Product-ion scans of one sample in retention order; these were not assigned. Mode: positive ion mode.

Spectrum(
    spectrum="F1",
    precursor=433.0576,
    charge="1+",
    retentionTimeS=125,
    mass=[433.057, 387.052, 388.055],
    abundance=[100, 83, 9]
)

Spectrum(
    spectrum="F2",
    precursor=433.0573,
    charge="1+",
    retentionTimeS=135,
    mass=[433.057, 387.052, 388.055, 112.076],
    abundance=[100, 71, 9, 3]
)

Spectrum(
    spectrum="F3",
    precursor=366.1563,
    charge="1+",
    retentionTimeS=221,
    mass=[112.076, 366.157, 113.079, 337.159, 319.149, 209.064, 208.080, 207.077, 178.050, 208.061, 162.055, 179.053, 121.028, 163.059, 347.144, 338.162, 217.138, 320.151, 122.032, 216.135, 191.053, 187.108, 245.133, 190.050],
    abundance=[100, 92, 53, 18, 18, 11, 11, 10, 8, 7, 7, 7, 7, 7, 6, 6, 5, 4, 4, 4, 4, 3, 3, 3]
)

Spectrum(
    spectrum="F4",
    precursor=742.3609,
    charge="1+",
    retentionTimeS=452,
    mass=[404.104, 742.361, 358.098, 405.107, 123.042, 339.265, 123.081, 386.093, 145.097],
    abundance=[100, 61, 30, 8, 7, 6, 5, 5, 4]
)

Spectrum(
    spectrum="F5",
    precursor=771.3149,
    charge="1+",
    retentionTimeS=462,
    mass=[433.057, 387.052, 771.315, 434.061, 415.047, 388.055, 145.097, 339.265],
    abundance=[100, 55, 25, 11, 10, 6, 4, 4]
)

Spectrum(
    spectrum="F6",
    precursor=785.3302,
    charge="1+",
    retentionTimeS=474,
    mass=[433.057, 387.052, 785.331, 415.047, 434.061, 388.055, 123.042, 123.081, 145.097, 137.057, 129.102],
    abundance=[100, 69, 36, 15, 12, 7, 6, 5, 5, 4, 3]
)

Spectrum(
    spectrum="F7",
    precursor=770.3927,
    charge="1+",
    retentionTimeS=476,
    mass=[404.104, 770.393, 358.098, 405.107, 367.296, 145.097, 386.093],
    abundance=[100, 67, 28, 10, 7, 6, 5]
)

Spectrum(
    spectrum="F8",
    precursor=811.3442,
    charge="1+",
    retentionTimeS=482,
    mass=[433.057, 387.052, 445.058, 399.052, 811.343, 551.504, 415.047, 434.061, 388.055, 446.061, 427.047, 145.097, 400.055, 418.069, 127.087, 109.101, 123.081, 552.507],
    abundance=[100, 74, 65, 43, 42, 31, 12, 12, 9, 9, 7, 6, 5, 3, 3, 3, 3, 3]
)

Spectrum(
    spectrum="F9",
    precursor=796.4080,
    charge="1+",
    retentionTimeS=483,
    mass=[404.104, 796.408, 358.098, 405.107, 393.311, 145.097, 386.093],
    abundance=[100, 67, 30, 8, 5, 5, 4]
)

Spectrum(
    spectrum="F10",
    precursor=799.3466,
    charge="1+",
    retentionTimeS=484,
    mass=[433.057, 387.052, 799.347, 434.060, 415.047, 388.055, 145.097, 367.296],
    abundance=[100, 53, 26, 10, 9, 5, 4, 4]
)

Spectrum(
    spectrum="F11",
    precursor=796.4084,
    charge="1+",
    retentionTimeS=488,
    mass=[404.104, 796.408, 358.098, 405.107, 393.312, 145.097, 386.094],
    abundance=[100, 66, 29, 10, 5, 4, 4]
)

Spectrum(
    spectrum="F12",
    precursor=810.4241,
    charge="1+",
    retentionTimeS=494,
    mass=[404.104, 810.424, 358.099, 431.062, 385.057, 405.107, 145.097, 463.352, 123.042, 100.076, 551.505, 782.430, 407.327],
    abundance=[100, 75, 28, 12, 10, 9, 9, 6, 4, 4, 4, 3, 3]
)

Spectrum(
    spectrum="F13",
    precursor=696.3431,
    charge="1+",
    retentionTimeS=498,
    mass=[581.244, 525.181, 637.307, 582.247, 638.311, 526.184, 447.357],
    abundance=[100, 30, 28, 16, 6, 4, 4]
)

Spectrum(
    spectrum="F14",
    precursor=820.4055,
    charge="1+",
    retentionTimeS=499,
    mass=[820.406, 426.086, 417.309, 380.081, 427.090, 447.356, 123.042, 467.112, 398.092, 283.019, 418.313, 237.110],
    abundance=[100, 15, 3, 2, 1, 1, 1, 1, 1, 1, 1, 1]
)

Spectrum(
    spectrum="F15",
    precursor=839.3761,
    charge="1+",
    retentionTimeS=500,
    mass=[433.057, 387.052, 839.377, 415.047, 434.060, 388.055],
    abundance=[100, 61, 26, 10, 9, 6]
)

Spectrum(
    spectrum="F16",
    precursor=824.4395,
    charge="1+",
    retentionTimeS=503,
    mass=[404.104, 824.440, 358.098, 405.107, 421.343, 145.097, 386.093],
    abundance=[100, 62, 27, 9, 6, 6, 4]
)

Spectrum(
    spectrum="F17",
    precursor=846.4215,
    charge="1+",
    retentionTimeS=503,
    mass=[846.422, 426.086, 443.325, 123.042, 197.079, 209.079, 283.021, 426.113, 137.057, 251.126, 179.069, 120.908, 450.983, 607.930, 211.094, 195.100, 521.308, 452.201, 352.029, 193.913, 123.080, 295.154, 107.936, 567.064],
    abundance=[100, 15, 4, 3, 2, 2, 2, 2, 1, 1, 1, 1, 1, 1, 1, 1, 1, 1, 1, 1, 1, 1, 1, 1]
)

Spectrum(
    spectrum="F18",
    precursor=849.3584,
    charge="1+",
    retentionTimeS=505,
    mass=[849.359, 455.039, 417.310, 401.314, 399.299, 456.043, 831.350, 411.050, 435.320, 803.357, 366.028, 438.037, 410.043, 419.325, 437.029, 409.035, 418.312],
    abundance=[100, 19, 5, 4, 2, 2, 2, 1, 1, 1, 1, 1, 1, 1, 1, 1, 1]
)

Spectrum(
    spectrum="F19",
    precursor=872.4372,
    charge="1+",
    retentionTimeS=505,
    mass=[433.057, 827.377, 387.052, 828.381, 415.047, 434.060, 123.042, 395.328, 388.054, 433.087, 145.097],
    abundance=[100, 95, 46, 28, 17, 14, 7, 6, 4, 4, 3]
)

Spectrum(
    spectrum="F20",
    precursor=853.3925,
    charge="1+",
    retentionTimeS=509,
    mass=[433.057, 387.052, 853.393, 434.060, 415.047, 388.055, 421.343],
    abundance=[100, 54, 24, 10, 9, 5, 4]
)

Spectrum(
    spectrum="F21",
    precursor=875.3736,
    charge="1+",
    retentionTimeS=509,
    mass=[875.375, 455.039, 443.325, 456.043, 857.370, 123.042, 427.330, 283.020, 137.057, 830.364, 554.691, 834.420, 261.709, 181.084, 117.890, 858.366, 107.993, 410.042, 271.208, 224.951, 392.034, 660.772, 335.787, 618.273, 237.018, 254.010, 412.463, 162.193, 175.208, 686.735],
    abundance=[100, 22, 7, 4, 3, 3, 3, 2, 2, 2, 2, 2, 1, 1, 1, 1, 1, 1, 1, 1, 1, 1, 1, 1, 1, 1, 1, 1, 1, 1]
)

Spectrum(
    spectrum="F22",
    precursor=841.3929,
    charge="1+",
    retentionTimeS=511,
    mass=[433.058, 387.052, 841.393, 415.047, 434.061, 388.055, 145.097],
    abundance=[100, 71, 36, 11, 11, 6, 4]
)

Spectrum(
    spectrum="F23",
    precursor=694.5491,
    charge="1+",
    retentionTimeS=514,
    mass=[447.359, 231.171, 419.364, 185.165, 213.160, 448.363, 465.369, 132.102, 464.387, 227.176, 518.432, 123.042, 186.149, 199.181, 420.367, 564.438, 123.081, 109.101],
    abundance=[100, 96, 34, 26, 19, 18, 13, 11, 11, 7, 6, 6, 6, 5, 5, 4, 4, 3]
)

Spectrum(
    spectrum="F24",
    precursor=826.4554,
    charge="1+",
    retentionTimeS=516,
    mass=[404.104, 826.456, 358.099, 405.107, 423.359, 145.097, 386.094],
    abundance=[100, 75, 29, 10, 7, 5, 4]
)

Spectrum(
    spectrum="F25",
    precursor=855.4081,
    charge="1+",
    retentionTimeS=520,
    mass=[433.057, 387.052, 855.408, 434.060, 415.047, 388.055, 423.359],
    abundance=[100, 51, 28, 10, 10, 5, 3]
)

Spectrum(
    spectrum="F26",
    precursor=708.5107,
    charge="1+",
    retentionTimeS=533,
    mass=[551.329, 495.267, 607.392, 552.333, 663.455, 608.396, 496.270, 439.203, 664.457],
    abundance=[100, 72, 68, 22, 16, 16, 12, 6, 4]
)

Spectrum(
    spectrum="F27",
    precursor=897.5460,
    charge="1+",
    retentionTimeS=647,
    mass=[286.991, 897.546, 226.952, 287.994, 437.205, 305.001, 328.017],
    abundance=[100, 29, 11, 4, 3, 3, 3]
)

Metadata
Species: Streptomyces sp.
MS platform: Q Exactive
Run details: medium: ISP-2 agar; material: culture extract; extract: methanol; time: 14 days; method: C18 reversed phase, positive mode DDA, Q Exactive
Project: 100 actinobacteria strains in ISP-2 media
